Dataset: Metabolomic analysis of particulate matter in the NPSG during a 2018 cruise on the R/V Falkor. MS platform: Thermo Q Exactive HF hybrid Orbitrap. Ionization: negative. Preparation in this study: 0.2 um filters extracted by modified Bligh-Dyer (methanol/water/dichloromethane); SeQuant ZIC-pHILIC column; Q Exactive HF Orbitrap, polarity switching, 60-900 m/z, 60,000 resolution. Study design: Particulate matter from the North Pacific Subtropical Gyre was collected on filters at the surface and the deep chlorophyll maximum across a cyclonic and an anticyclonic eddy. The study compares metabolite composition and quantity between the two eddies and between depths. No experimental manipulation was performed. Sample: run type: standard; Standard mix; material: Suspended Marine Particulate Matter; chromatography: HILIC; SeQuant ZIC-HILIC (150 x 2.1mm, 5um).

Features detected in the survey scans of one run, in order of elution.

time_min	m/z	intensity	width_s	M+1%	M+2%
14.24	311.398	7.1e4	8	-	-
14.26	76.997	9.9e4	16	-	-
14.28	60.974	1.4e5	51	-	-
14.28	98.955	1.4e5	35	-	-
14.28	133.059	8.7e4	12	-	-
14.29	89.023	9.1e4	10	-	-
14.31	208.949	1.1e5	25	-	-
14.32	114.935	4.3e5	145	-	-
14.32	60.979	1.3e5	9	-	-
14.34	199.170	1.6e5	50	-	-
14.34	227.327	1.5e5	5	-	-
14.34	157.015	1.1e5	36	-	-
14.34	203.056	1.1e5	9	-	-
14.35	130.040	5.3e5	5	-	-
14.35	120.056	5.2e5	19	-	-
14.35	107.043	3.9e5	5	-	-
14.35	90.008	3.4e5	5	-	-
14.35	611.145	3.3e5	13	26	-
14.35	147.067	2.6e5	6	-	-
14.35	305.069	1.1e5	14	-	-
14.35	137.035	9.6e4	14	-	-
14.35	362.051	7.8e4	5	-	-
14.37	134.984	1.0e5	5	-	-
14.38	256.947	9.4e4	17	-	-
14.40	177.077	1.4e5	6	-	-
14.40	207.953	8.5e4	14	-	-
14.41	310.898	8.6e4	17	-	-
14.43	198.955	8.4e4	8	-	-
14.46	227.331	1.7e5	24	-	-
14.46	103.998	1.3e5	32	-	-
14.46	85.028	1.2e5	7	-	-
14.47	61.009	2.0e5	13	-	-
14.47	60.974	1.4e5	39	-	-
14.50	60.967	4.8e5	10	-	-
14.50	311.897	1.5e5	39	-	-
14.50	213.073	1.1e5	26	-	-
14.50	135.970	8.6e4	14	-	-
14.52	60.870	5.0e5	13	-	-
14.52	61.005	1.3e5	19	-	-
14.53	107.933	1.3e5	16	-	-
14.55	65.013	2.5e5	6	-	-
14.55	108.019	1.5e5	14	-	-
14.56	118.040	3.5e5	8	-	-
14.56	189.078	1.6e5	14	-	-
14.58	134.984	1.0e5	21	-	-
14.59	76.997	9.3e4	15	-	-
14.59	171.138	7.9e4	9	-	-
14.64	61.009	1.6e5	16	-	-
14.65	60.974	1.3e5	6	-	-
14.65	194.969	1.2e5	18	-	-
14.65	146.024	9.9e4	10	-	-
14.65	158.963	8.8e4	8	-	-
14.67	102.027	1.3e5	31	-	-
14.67	129.091	9.7e4	10	-	-
14.68	93.972	2.6e5	12	-	-
14.68	205.071	9.7e4	7	-	-
14.73	61.010	1.7e5	22	-	-
14.73	311.398	1.2e5	11	-	-
14.76	249.970	1.1e5	17	-	-
14.76	117.003	8.0e4	6	-	-
14.77	312.896	8.7e4	14	-	-
14.77	114.973	6.7e4	7	-	-
14.79	60.973	1.7e5	14	-	-
14.79	125.034	1.5e5	13	-	-
14.79	137.035	1.1e5	9	-	-
14.80	80.916	8.4e4	7	-	-
14.82	128.967	1.8e5	15	-	-
14.82	156.942	1.0e5	11	-	-
14.82	223.998	8.5e4	5	-	-
14.85	88.987	1.4e5	23	-	-
14.86	171.067	5.5e5	6	-	-
14.86	61.001	5.0e5	5	-	-
14.86	130.040	4.8e5	8	-	-
14.86	175.062	4.6e5	7	-	-
14.86	66.009	4.6e5	8	-	-
14.86	133.051	4.5e5	10	-	-
14.86	159.067	4.2e5	9	-	-
14.86	147.067	4.0e5	5	-	-
14.86	107.024	3.8e5	10	-	-
14.86	90.009	3.7e5	7	-	-
14.86	186.078	3.5e5	14	-	-
14.86	65.997	3.4e5	20	-	-
14.86	93.008	2.8e5	13	-	-
14.86	144.056	2.8e5	10	-	-
14.86	149.046	2.7e5	8	-	-
14.86	119.024	2.6e5	10	-	-
14.86	161.046	2.4e5	10	-	-
14.86	116.024	2.2e5	10	-	-
14.86	133.040	2.2e5	12	-	-
14.86	146.071	2.2e5	12	-	-
14.86	185.082	2.0e5	15	-	-
14.86	198.078	1.8e5	24	-	-
14.86	161.082	1.8e5	14	-	-
14.86	75.008	1.8e5	90	-	-
14.86	146.035	1.8e5	19	-	-
14.86	201.077	1.8e5	11	-	-
14.86	135.055	1.7e5	7	-	-
14.86	108.055	1.6e5	7	-	-
14.86	96.008	1.3e5	20	-	-
14.86	113.034	1.3e5	7	-	-
